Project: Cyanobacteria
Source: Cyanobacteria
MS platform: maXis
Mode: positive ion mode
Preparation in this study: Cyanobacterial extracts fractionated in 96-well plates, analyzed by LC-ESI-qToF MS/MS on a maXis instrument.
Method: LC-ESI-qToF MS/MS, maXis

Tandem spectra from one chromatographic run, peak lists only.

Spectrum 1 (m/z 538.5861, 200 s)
#Mass, Intensity
506.5035, 999
348.3008, 694
376.3405, 593
164.1838, 529
478.5048, 523
410.4042, 459
409.3990, 443
520.5311, 390
406.4051, 369
474.4655, 369
475.4655, 342
507.5079, 337
167.1832, 331
421.4242, 331
463.4378, 326
420.4269, 320
163.1487, 315
186.1351, 310

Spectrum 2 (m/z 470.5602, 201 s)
#Mass, Intensity
365.4449, 999
442.5342, 569
311.3694, 448
452.5188, 367
366.4479, 229
443.5352, 202
353.3976, 182
343.4140, 175
468.5255, 167
367.4325, 165
440.5184, 165
369.4384, 161
411.4798, 156
229.2512, 149
227.2330, 118
255.2793, 115
213.2105, 109
312.3746, 105

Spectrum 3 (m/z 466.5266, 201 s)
#Mass, Intensity
365.4444, 999
311.3684, 395
442.5319, 304
452.5232, 238
440.5153, 198
449.4927, 184
353.3993, 182
280.2982, 178
228.2378, 156
393.4861, 156
450.5067, 140
175.1883, 117
321.3554, 117
464.5302, 117
182.1463, 115
411.4661, 115
330.3483, 114
424.5136, 114

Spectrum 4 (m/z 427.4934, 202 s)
#Mass, Intensity
427.4936, 999
243.2464, 518
326.3777, 448
382.4588, 212
244.2524, 162
408.4500, 134
381.4372, 132
190.1771, 119
305.3433, 109
293.3653, 104
225.2743, 96
228.2470, 96
250.7314, 96
105.1240, 94
239.2483, 94
285.3109, 94
425.9680, 93
184.2033, 88

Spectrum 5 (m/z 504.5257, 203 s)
#Mass, Intensity
474.5785, 999
474.5135, 777
502.5739, 690
358.4208, 521
245.3059, 511
468.5529, 507
484.5678, 483
488.5415, 439
344.3985, 429
456.5483, 415
393.4330, 405
447.5086, 391
227.2464, 376
389.4397, 372
391.4138, 372
285.3174, 362
297.3661, 333
374.4330, 328

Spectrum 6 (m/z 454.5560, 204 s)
#Mass, Intensity
452.4897, 999
243.2895, 816
255.3000, 706
252.2638, 650
309.3736, 603
159.1848, 547
211.2410, 547
283.3486, 547
251.2270, 539
438.5298, 539
240.2495, 507
237.2362, 468
175.1915, 460
366.3177, 452
420.5117, 452
196.2240, 444
164.1619, 436
281.3022, 436

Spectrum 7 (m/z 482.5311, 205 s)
#Mass, Intensity
325.3752, 999
482.5379, 943
367.4087, 668
464.5194, 518
140.1496, 306
326.3809, 275
438.5191, 260
466.5286, 234
368.4139, 231
456.5430, 224
426.4813, 200
349.3874, 193
158.1684, 180
458.5587, 172
450.5331, 171
189.1749, 164
465.5261, 163
269.2781, 152

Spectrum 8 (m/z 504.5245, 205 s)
#Mass, Intensity
386.4272, 999
474.5653, 947
476.5271, 932
502.5807, 844
446.4920, 762
474.4968, 740
441.5416, 688
201.2197, 637
456.5424, 637
347.3733, 621
344.3994, 547
457.5420, 518
267.0996, 511
225.2282, 481
277.2699, 474
291.2810, 451
476.5002, 451
475.5067, 444

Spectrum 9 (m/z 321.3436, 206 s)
#Mass, Intensity
251.7299, 999
208.1823, 844
287.7815, 666
196.1315, 644
292.7809, 644
260.7449, 633
287.3177, 622
279.2725, 611
288.2881, 611
178.1121, 600
210.2201, 600
247.7468, 544
299.3000, 522
312.2476, 511
319.3093, 511
136.1468, 489
232.2286, 489
245.2071, 489

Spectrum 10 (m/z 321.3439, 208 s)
#Mass, Intensity
321.3423, 999
270.2646, 118
278.7688, 104
287.7859, 103
245.2099, 100
269.7610, 95
260.7496, 81
271.2693, 80
271.7480, 78
290.2822, 73
239.2347, 69
282.8043, 68
246.2178, 65
249.3138, 64
319.3564, 58
269.8389, 55
144.1217, 55
251.7329, 53

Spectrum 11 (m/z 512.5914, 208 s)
#Mass, Intensity
512.5888, 999
390.4577, 113
254.2428, 70
223.2490, 63
309.3532, 56
476.5271, 54
283.3276, 53
339.3831, 52
457.4705, 50
465.8467, 49
257.2679, 48
281.2853, 48
454.9118, 48
308.3426, 46
296.3015, 45
225.0399, 44
241.2636, 43
154.1672, 42

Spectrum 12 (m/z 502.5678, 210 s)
#Mass, Intensity
474.5618, 999
502.5683, 872
475.5605, 384
468.5505, 301
316.3411, 241
359.4193, 226
189.2037, 166
341.4144, 163
469.5591, 162
283.3345, 147
381.4672, 143
268.2967, 138
203.2280, 135
456.5372, 135
313.3607, 131
500.5784, 120
267.2986, 112
229.2617, 109

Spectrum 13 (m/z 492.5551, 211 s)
#Mass, Intensity
150.1735, 999
360.4161, 588
361.4175, 353
492.5583, 301
332.4045, 272
151.1781, 171
474.5681, 135
460.5084, 122
473.5641, 120
362.4154, 59
362.3795, 56
253.2776, 55
414.4807, 47
405.4672, 46
436.5141, 45
475.5292, 45
148.1594, 44
217.2292, 44

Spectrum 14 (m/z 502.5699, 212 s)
#Mass, Intensity
474.5432, 999
359.4053, 448
203.2233, 395
475.5534, 331
215.2357, 238
358.3983, 201
484.5402, 194
440.5280, 187
245.2919, 185
476.5506, 185
349.3782, 183
285.3464, 181
345.3795, 172
187.1848, 157
214.2351, 155
344.3783, 154
468.5329, 152
472.5327, 148

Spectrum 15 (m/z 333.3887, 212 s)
#Mass, Intensity
303.8054, 999
221.2441, 983
259.7392, 918
210.2143, 870
109.1265, 838
165.1395, 822
143.1665, 805
280.7838, 805
131.1028, 790
165.1907, 773
168.1595, 773
172.2077, 773
239.2433, 773
144.1109, 757
235.2556, 757
180.0536, 725
236.2517, 725
295.8116, 725

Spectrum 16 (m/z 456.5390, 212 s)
#Mass, Intensity
438.5045, 999
393.4640, 492
439.5108, 339
297.3507, 297
420.4867, 290
454.5140, 290
321.3613, 262
334.4117, 262
285.2690, 253
215.2308, 237
411.4772, 209
229.2536, 205
191.2148, 202
394.4755, 200
286.2764, 179
197.1695, 174
235.2504, 170
421.4828, 169

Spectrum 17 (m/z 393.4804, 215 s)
#Mass, Intensity
393.4803, 999
391.4634, 150
367.3869, 16
347.3022, 15
309.3029, 15
294.1430, 13
155.1879, 13
282.8306, 13
359.4257, 13
149.1057, 13
366.4278, 13
282.3275, 12
287.2858, 12
107.1434, 12
350.3621, 12
267.2384, 11
383.3806, 11
223.2313, 11

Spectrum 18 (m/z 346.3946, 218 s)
#Mass, Intensity
164.1986, 999
318.3825, 446
346.3916, 282
319.3895, 181
165.2017, 170
137.1379, 91
200.2212, 88
175.1874, 84
301.3643, 84
149.1677, 81
163.1880, 81
177.2161, 79
134.1356, 77
190.1920, 74
185.1309, 73
131.0888, 71
137.1100, 68
206.2496, 68

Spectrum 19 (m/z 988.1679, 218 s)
#Mass, Intensity
512.5966, 999
498.5723, 959
513.6001, 448
499.5749, 423
500.5731, 108
514.6029, 90
514.5541, 61
515.5589, 44
394.4841, 35
393.4737, 33
611.0252, 30

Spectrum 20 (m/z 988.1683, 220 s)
#Mass, Intensity
512.6246, 999
498.5996, 539
513.6260, 356
499.6042, 157
514.5829, 97
504.5624, 49
468.5291, 33
513.5202, 31

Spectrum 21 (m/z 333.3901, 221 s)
#Mass, Intensity
171.2012, 999
149.1833, 969
159.2077, 830
119.1538, 630
153.1380, 521
183.2228, 497
181.1572, 430
117.1373, 369
181.2251, 339
272.3073, 333
168.1878, 327
229.7367, 321
241.0511, 321
97.1250, 309
267.8269, 309
163.2027, 303
72.0620, 285
206.1798, 285

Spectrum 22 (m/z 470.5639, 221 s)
#Mass, Intensity
270.3159, 999
357.4205, 483
211.2463, 400
354.4187, 389
368.4427, 375
271.3208, 359
150.1804, 312
240.2864, 284
468.5641, 279
298.3673, 254
213.2236, 248
240.2577, 235
253.2793, 229
425.5207, 229
295.3679, 224
452.5529, 218
222.2458, 212
339.4030, 207

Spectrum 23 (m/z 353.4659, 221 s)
#Mass, Intensity
222.2489, 999
175.2097, 839
173.2185, 759
171.2004, 751
133.1790, 711
151.1995, 647
159.2075, 567
185.2297, 536
107.1457, 496
195.2140, 480
135.1606, 471
137.1765, 471
169.2087, 471
191.2224, 448
208.0500, 448
239.2532, 448
121.1374, 440
312.8441, 440

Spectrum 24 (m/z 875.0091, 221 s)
#Mass, Intensity
504.5378, 999
505.5397, 239
498.5870, 218
499.5845, 170
506.5529, 165
501.5904, 119
436.0000, 101
507.0432, 101
500.5967, 99
199.1850, 95
502.6060, 94
508.5634, 90
821.4510, 87
600.5472, 85
582.5617, 84
365.3738, 80
503.5701, 78
659.7889, 78

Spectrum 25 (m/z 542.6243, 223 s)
#Mass, Intensity
504.5438, 999
505.5423, 297
498.8016, 158
506.0456, 140
282.3550, 137
270.8051, 133
344.4011, 128
365.0927, 128
135.1317, 126
444.4324, 123
408.4998, 121
411.5059, 119
509.8085, 117
298.3625, 114
201.1723, 112
540.5526, 112
276.3218, 110
282.2513, 110

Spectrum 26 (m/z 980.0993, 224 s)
#Mass, Intensity
498.5899, 999
499.5934, 721
500.5971, 316
504.5503, 203
501.5981, 52
505.5473, 47
508.5852, 41
512.6135, 35
149.1908, 35
342.4134, 32
375.4509, 32

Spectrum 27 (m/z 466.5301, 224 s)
#Mass, Intensity
357.4302, 999
438.5304, 968
314.3367, 658
354.4285, 521
439.5363, 521
233.2684, 481
205.2565, 470
211.2445, 426
450.5392, 382
270.3191, 379
466.5370, 365
197.2261, 361
271.2653, 286
379.4574, 286
312.3816, 280
368.4511, 280
334.3746, 252
269.2824, 239

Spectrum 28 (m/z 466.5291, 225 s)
#Mass, Intensity
438.5309, 999
357.4116, 692
314.3287, 489
439.5376, 402
270.3161, 369
450.5407, 302
398.4392, 300
211.2467, 295
368.4488, 282
394.4820, 279
354.4239, 254
247.2855, 248
205.2545, 243
239.2534, 228
261.3102, 223
311.3826, 207
393.4825, 197
451.5439, 190

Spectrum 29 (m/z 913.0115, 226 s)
#Mass, Intensity
498.5865, 999
499.5891, 439
468.5458, 143
542.6314, 122
848.3463, 115
543.6376, 101
500.5948, 99
353.4273, 92
475.3375, 92
506.4714, 91
409.4544, 89
250.2590, 87
767.3574, 85
512.6031, 84
559.0537, 82
438.4797, 80
295.3497, 78
236.2377, 77

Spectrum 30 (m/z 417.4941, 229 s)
#Mass, Intensity
417.4971, 999
119.1505, 493
304.3637, 93
351.2856, 70
211.2380, 55
298.2873, 55
337.3101, 55
136.1586, 53
255.2642, 53
354.8116, 53
120.1556, 52
351.0804, 52
396.9969, 52
129.1217, 51
227.2051, 51
262.7551, 51
340.3247, 51
374.8141, 51

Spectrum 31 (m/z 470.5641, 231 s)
#Mass, Intensity
205.2431, 999
334.3548, 695
247.2752, 565
311.3771, 482
219.2669, 458
452.5342, 396
453.5356, 376
206.2445, 350
384.4752, 345
425.5102, 341
369.4424, 312
468.5405, 301
270.3080, 297
271.3143, 286
365.4525, 233
248.2763, 227
217.2465, 213
407.4982, 200

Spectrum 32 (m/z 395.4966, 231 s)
#Mass, Intensity
355.3808, 999
338.3678, 895
393.4259, 755
393.4746, 755
294.7349, 639
224.2616, 604
381.4641, 604
256.2871, 593
263.3179, 593
144.1677, 558
239.0556, 546
247.2630, 546
296.2571, 534
335.4056, 534
351.4315, 523
374.8876, 523
282.3100, 511
315.3811, 511

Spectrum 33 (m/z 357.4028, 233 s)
#Mass, Intensity
295.3702, 999
187.2025, 589
229.2342, 569
355.4391, 549
205.2202, 509
314.3552, 463
299.3501, 457
137.1671, 417
201.2254, 410
285.3362, 390
255.0647, 371
206.2289, 364
146.1929, 357
133.1258, 344
143.1552, 344
173.1969, 344
237.2865, 331
313.3505, 331

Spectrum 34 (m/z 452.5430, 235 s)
#Mass, Intensity
424.4978, 999
428.4955, 685
425.5001, 655
316.3178, 586
434.4892, 448
229.2403, 401
435.4930, 399
295.2837, 358
408.4929, 316
268.2773, 292
376.4143, 289
426.5181, 268
410.4432, 254
227.2282, 216
373.3723, 211
379.4160, 197
267.2759, 195
311.3643, 190

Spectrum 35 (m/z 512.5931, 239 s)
#Mass, Intensity
510.5665, 999
319.3854, 806
484.5895, 806
213.2258, 698
335.8233, 698
492.5731, 698
339.4021, 686
205.2523, 662
436.3973, 650
482.9743, 650
509.5617, 650
373.3737, 602
210.2084, 590
486.0318, 590
418.1427, 578
295.2045, 566
269.2712, 554
293.0680, 554

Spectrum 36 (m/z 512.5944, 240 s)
#Mass, Intensity
512.5946, 999
510.5741, 182
224.2659, 106
365.4114, 104
374.6984, 101
152.1610, 94
474.5005, 91
268.2641, 89
425.4467, 87
426.3789, 86
335.3319, 84
429.4087, 84
337.4087, 82
510.5463, 82
207.0592, 81
486.5714, 81
320.3223, 79
451.0987, 79

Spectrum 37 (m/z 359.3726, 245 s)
#Mass, Intensity
359.3729, 999
332.4065, 333
164.1997, 202
333.4075, 119
190.1912, 107
164.0165, 103
252.7364, 92
149.1737, 89
166.1848, 84
275.7570, 79
275.2366, 77
193.0222, 76
263.3134, 76
264.7944, 76
219.1488, 74
298.2254, 73
221.0589, 71
264.7717, 70

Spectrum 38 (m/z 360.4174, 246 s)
#Mass, Intensity
164.1931, 999
332.3985, 377
165.2008, 109
163.2031, 93
135.1581, 89
149.1616, 81
325.2843, 78
358.3503, 75
123.1486, 72
165.1230, 72
132.1518, 71
160.1566, 70
328.7462, 65
161.1630, 64
185.2294, 64
323.3456, 64
358.4332, 64
333.4121, 63

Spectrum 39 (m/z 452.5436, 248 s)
#Mass, Intensity
424.5182, 999
425.5240, 695
209.2170, 556
236.2477, 546
428.5106, 485
437.5274, 485
350.4071, 467
306.3707, 425
335.3997, 420
293.3555, 392
240.2396, 378
333.3686, 373
171.1852, 369
250.2405, 369
307.3819, 359
450.5057, 345
156.1481, 341
302.3446, 341

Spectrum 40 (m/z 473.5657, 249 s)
#Mass, Intensity
473.5593, 999
332.4013, 529
150.1720, 407
164.1950, 332
360.4147, 290
311.3779, 185
176.1699, 166
281.3198, 166
438.4484, 166
285.3528, 163
435.8479, 160
216.2744, 155
361.4200, 155
132.1510, 152
408.9599, 147
410.4100, 147
440.5121, 147
441.9974, 144

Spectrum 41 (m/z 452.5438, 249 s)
#Mass, Intensity
452.5380, 999
292.3563, 156
436.5320, 152
334.4069, 85
213.2055, 77
223.2404, 72
306.3737, 68
333.3789, 66
157.1565, 64
269.3113, 63
199.2271, 62
211.1948, 61
351.4337, 60
198.1905, 59
252.2494, 58
416.5002, 58
361.4123, 57
210.2240, 56

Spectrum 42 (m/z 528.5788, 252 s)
#Mass, Intensity
528.5781, 999
176.1951, 98
526.6147, 98
438.4913, 95
163.2070, 90
164.2030, 90
195.1958, 79
356.3575, 77
477.3494, 77
355.3927, 76
269.2722, 74
337.3355, 74
498.6072, 74
191.1935, 72
482.3014, 71
168.1712, 68
199.1470, 68
342.3615, 68

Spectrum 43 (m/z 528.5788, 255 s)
#Mass, Intensity
528.5801, 999
526.6157, 77
525.5977, 75
317.3163, 60
384.4178, 58
526.9675, 57
513.5818, 51
318.2670, 48
423.4460, 48
492.5071, 48
353.4109, 47
155.1805, 46
238.2456, 46
390.3477, 46
468.8657, 45
389.4518, 43
485.1989, 43
526.7198, 43

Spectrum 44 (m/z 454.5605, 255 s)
#Mass, Intensity
452.5394, 999
307.3843, 507
454.5546, 320
223.2519, 280
224.2517, 238
334.4164, 232
212.2464, 187
201.2492, 185
241.2684, 183
239.2551, 181
237.2719, 174
215.2248, 168
306.3770, 168
293.3608, 163
185.2129, 154
269.2932, 152
311.3853, 152
265.2823, 150

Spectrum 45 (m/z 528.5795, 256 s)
#Mass, Intensity
528.5762, 999
526.6158, 203
482.5330, 68
291.3205, 64
525.5953, 57
382.4033, 55
519.5566, 44
526.7345, 43
322.3593, 41
416.4562, 41
358.3890, 38
511.0189, 38
329.3497, 37
413.3917, 37
222.2470, 37
490.9890, 37
384.8159, 36
467.5093, 36

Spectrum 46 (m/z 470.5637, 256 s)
#Mass, Intensity
150.1735, 999
332.4081, 641
470.5645, 528
374.4392, 375
164.1975, 369
360.4205, 247
311.3881, 236
257.3051, 210
425.5177, 187
432.5029, 185
303.8117, 182
159.1672, 179
101.1349, 173
361.4352, 173
353.4268, 167
163.1918, 165
298.3663, 165
149.1624, 162

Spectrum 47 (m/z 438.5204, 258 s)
#Mass, Intensity
420.4895, 999
438.5202, 497
185.2113, 434
307.3829, 416
291.3127, 380
187.2242, 353
252.2510, 339
321.3765, 312
118.1354, 280
239.2820, 280
376.4454, 276
423.4678, 276
234.2418, 271
368.0028, 267
173.1783, 253
340.3503, 253
223.2390, 249
403.4778, 249

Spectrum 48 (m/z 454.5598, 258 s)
#Mass, Intensity
217.2520, 999
452.5376, 977
200.2353, 943
335.3921, 864
251.2895, 775
300.2909, 719
300.3503, 719
307.3822, 662
178.2163, 640
432.9784, 640
305.3711, 629
163.1790, 618
267.3124, 595
270.3117, 595
225.2565, 573
273.7909, 573
410.2941, 573
170.1823, 561

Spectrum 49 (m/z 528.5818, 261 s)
#Mass, Intensity
526.6385, 999
344.3982, 216
525.6340, 203
345.4144, 157
297.1472, 131
214.2489, 109
327.3849, 103
525.7770, 98
272.9644, 94
321.3993, 92
516.0753, 92
135.0848, 91
403.4047, 91
371.4482, 89
376.4279, 89
461.5387, 89
332.3438, 87
373.4338, 87

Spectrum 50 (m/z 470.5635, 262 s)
#Mass, Intensity
470.5626, 999
164.1977, 670
360.4165, 480
425.5113, 230
353.4190, 142
201.2153, 134
332.4037, 134
149.1955, 123
286.1805, 112
361.4167, 112
398.7116, 105
243.2848, 103
197.2168, 101
333.4103, 101
185.1742, 99
305.3642, 96
334.3851, 96
253.2900, 94

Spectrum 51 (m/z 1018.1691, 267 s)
#Mass, Intensity
512.5928, 999
528.5780, 667
529.5778, 353
513.5955, 325
1018.1548, 115
526.6171, 104
546.5837, 96
530.5862, 87
345.3986, 57
527.6270, 54
720.7908, 53
565.6179, 52
531.5890, 49
550.5883, 49
414.4727, 48
526.5656, 48
681.7761, 48
462.5357, 46

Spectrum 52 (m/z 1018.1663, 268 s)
#Mass, Intensity
528.5759, 999
512.5938, 760
529.5787, 427
513.5998, 272
534.5865, 170
849.9619, 122
530.5820, 92
531.5869, 90
514.5946, 81
1018.1619, 65
851.9578, 59
121.1348, 55
547.5925, 55
564.6125, 54
175.1927, 51
523.4922, 51
378.3792, 50
530.0601, 50

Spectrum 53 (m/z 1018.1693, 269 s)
#Mass, Intensity
528.5801, 999
512.5939, 298
529.5814, 247
530.5805, 152
546.5898, 147
1018.1628, 139
513.5947, 138
534.5905, 123
531.5794, 95
849.9510, 83
532.5766, 63
547.5900, 57
360.3646, 55
366.4012, 44
527.6141, 44
852.9449, 40
518.5864, 39
529.6555, 39

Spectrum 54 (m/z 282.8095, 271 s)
#Mass, Intensity
273.7985, 999
282.8073, 590
274.2991, 343
264.7853, 314
121.1323, 270
258.2580, 142
240.2393, 134
276.2750, 98
265.2907, 96
241.2357, 92
169.1584, 83
154.1370, 82
163.0679, 67
277.0771, 66
199.2076, 64
265.2221, 64
141.1543, 60
265.7957, 59

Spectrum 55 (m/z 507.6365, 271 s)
#Mass, Intensity
164.1978, 999
360.4182, 772
361.4206, 581
344.3836, 571
473.5692, 391
425.4825, 344
190.1899, 277
223.2536, 269
230.7441, 257
376.4293, 232
232.2234, 205
474.5648, 203
332.4055, 200
333.4103, 189
341.3760, 189
151.1425, 184
273.7976, 168
408.4455, 162

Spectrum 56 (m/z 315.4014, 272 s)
#Mass, Intensity
281.7904, 999
313.3851, 697
164.1969, 584
282.7973, 443
283.3031, 436
274.2990, 429
148.0747, 415
252.2558, 380
272.7744, 373
225.0713, 366
230.2025, 366
265.8057, 366
274.8061, 352
294.3273, 352
273.7976, 345
296.3074, 338
312.2990, 324
162.1511, 317

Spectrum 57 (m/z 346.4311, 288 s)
#Mass, Intensity
164.1985, 999
149.1649, 207
190.1911, 147
162.1816, 86
132.1560, 85
207.2597, 85
121.1329, 81
151.1807, 78
163.1842, 78
164.1541, 77
130.1336, 72
191.1966, 71
280.8112, 70
166.2053, 68
325.8236, 68
289.8110, 67
330.3364, 65
117.1275, 63

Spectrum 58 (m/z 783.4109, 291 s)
#Mass, Intensity
531.5999, 999
532.1025, 473
532.6031, 284
440.4840, 267
531.0960, 188
533.1051, 182
440.9861, 150
530.6043, 125
558.5740, 112
533.6052, 105
441.4854, 98
322.3925, 81
374.4416, 70
535.6024, 63
576.5969, 62
164.1989, 57
346.4290, 57
534.1057, 49

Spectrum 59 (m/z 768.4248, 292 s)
#Mass, Intensity
515.6143, 999
516.1182, 694
516.6152, 658
425.4933, 357
517.1155, 300
517.6161, 206
425.9953, 185
425.0043, 176
523.6128, 168
546.6188, 164
333.3816, 138
356.4182, 126
528.5970, 115
526.6142, 112
524.1116, 105
435.5045, 86
356.9138, 81
230.2568, 79

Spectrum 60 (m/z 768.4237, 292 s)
#Mass, Intensity
515.6151, 999
516.6163, 683
516.1167, 492
517.1172, 282
517.6192, 241
523.6073, 222
164.1994, 196
524.1115, 188
424.5003, 165
425.9960, 119
425.4927, 118
425.0030, 115
518.1193, 103
546.6192, 99
424.9906, 85
355.9251, 74
333.8759, 67
524.6225, 66

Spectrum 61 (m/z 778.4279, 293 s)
#Mass, Intensity
523.6104, 999
524.1121, 658
524.6137, 297
525.1131, 109
531.6000, 87
532.1020, 57
525.6088, 51

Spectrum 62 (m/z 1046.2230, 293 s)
#Mass, Intensity
542.6036, 999
543.6071, 376
544.6050, 117
545.6097, 42
548.6153, 33

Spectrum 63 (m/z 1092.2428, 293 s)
#Mass, Intensity
526.6196, 999
588.6249, 274
594.6459, 239
527.6218, 185
560.6157, 178
406.3942, 142
1046.2231, 139
374.4426, 122
542.5931, 117
561.6169, 112
407.3954, 98
543.5956, 86
589.6319, 80
1047.2297, 68
378.3796, 65
548.6170, 58
595.6487, 49
375.4503, 47

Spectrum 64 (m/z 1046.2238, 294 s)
#Mass, Intensity
542.6044, 999
543.6063, 421
544.6052, 134
516.6109, 50
548.6163, 48
545.6053, 47
517.1104, 31

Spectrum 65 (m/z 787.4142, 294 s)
#Mass, Intensity
532.6027, 999
532.1010, 764
531.6006, 476
533.1071, 442
533.6015, 371
440.4854, 327
440.9809, 260
441.4819, 227
534.6039, 220
536.1044, 210
566.5858, 210
164.1999, 164
537.0942, 164
535.0966, 154
442.4836, 139
536.6013, 135
161.1507, 132
346.4292, 120

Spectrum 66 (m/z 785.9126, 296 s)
#Mass, Intensity
532.1041, 999
531.6008, 933
532.6027, 678
533.1038, 411
440.4866, 372
346.4305, 214
558.5682, 203
441.4893, 188
349.3662, 170
440.9850, 168
533.6058, 160
531.1049, 124
161.1514, 116
349.8675, 108
322.3921, 106
535.1074, 103
288.8023, 95
534.1013, 95

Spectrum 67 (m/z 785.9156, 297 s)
#Mass, Intensity
531.6013, 999
532.1044, 612
532.6030, 334
533.1042, 284
440.4864, 274
533.6044, 243
531.0984, 177
558.5768, 168
440.9875, 140
374.4393, 137
164.1967, 130
535.1020, 122
576.5910, 118
441.4838, 109
322.3947, 97
536.1115, 95
349.8686, 80
534.0945, 73

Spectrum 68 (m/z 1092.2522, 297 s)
#Mass, Intensity
526.6207, 999
588.6265, 250
594.6451, 237
527.6257, 171
406.3927, 127
542.5944, 95
374.4467, 84
407.3932, 79
1046.2181, 71
346.4283, 67
548.6130, 65
560.6125, 64
543.5956, 61
561.6176, 53
589.6318, 48
595.6513, 45
378.4112, 45
1048.2216, 44

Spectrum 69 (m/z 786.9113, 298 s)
#Mass, Intensity
532.1028, 999
531.5998, 823
532.6032, 668
440.9843, 290
533.1055, 269
533.5986, 245
535.6005, 183
558.5765, 151
440.4824, 130
566.5829, 109
441.9832, 106
536.6024, 101
536.1036, 97
535.1043, 95
374.4420, 75
441.4938, 73
442.4828, 66
349.3725, 58

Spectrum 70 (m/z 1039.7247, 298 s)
#Mass, Intensity
542.6033, 999
532.1025, 731
532.6026, 696
531.5995, 660
533.1025, 315
533.6023, 265
535.1002, 200
534.6009, 171
535.6030, 161
543.6049, 157
534.0999, 144
566.5818, 134
536.1060, 119
516.6113, 92
784.4125, 76
440.4845, 73
536.6049, 65
440.9873, 65

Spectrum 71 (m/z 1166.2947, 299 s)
#Mass, Intensity
526.6186, 999
527.6236, 370
662.6730, 191
548.6097, 60
528.6296, 56
510.8301, 46
659.2175, 44
660.7205, 44
526.7268, 41
346.4276, 40
411.3873, 40
560.6029, 38
425.9395, 37
512.6263, 37
656.6601, 37
561.5787, 36
326.2440, 35
615.0262, 35

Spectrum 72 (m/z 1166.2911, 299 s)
#Mass, Intensity
526.6216, 999
527.6233, 371
662.6869, 138
328.2455, 71
528.6288, 56
374.4327, 46
344.3823, 44
663.7368, 44
661.6722, 42
668.2973, 41
367.2397, 41
523.6107, 41
661.6108, 39
548.6104, 37
870.9161, 37
504.5035, 35
536.5584, 35
663.7778, 35

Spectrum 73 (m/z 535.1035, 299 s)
#Mass, Intensity
164.1990, 999
532.6049, 536
374.4449, 419
532.1047, 405
533.6008, 345
440.9816, 262
375.4490, 171
246.2858, 165
161.1518, 163
273.2940, 153
533.1057, 145
135.1504, 138
291.2171, 132
349.8659, 128
350.3702, 118
487.5939, 116
165.2020, 114
255.1774, 114

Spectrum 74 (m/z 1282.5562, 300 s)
#Mass, Intensity
523.6121, 999
524.1125, 952
531.6030, 710
532.1039, 464
524.6134, 453
526.6212, 330
527.1221, 285
532.6031, 251
516.6113, 248
775.9203, 245
517.1145, 219
775.4214, 209
525.1176, 185
548.6139, 172
778.9332, 164
374.4452, 162
778.4271, 154
783.9152, 145
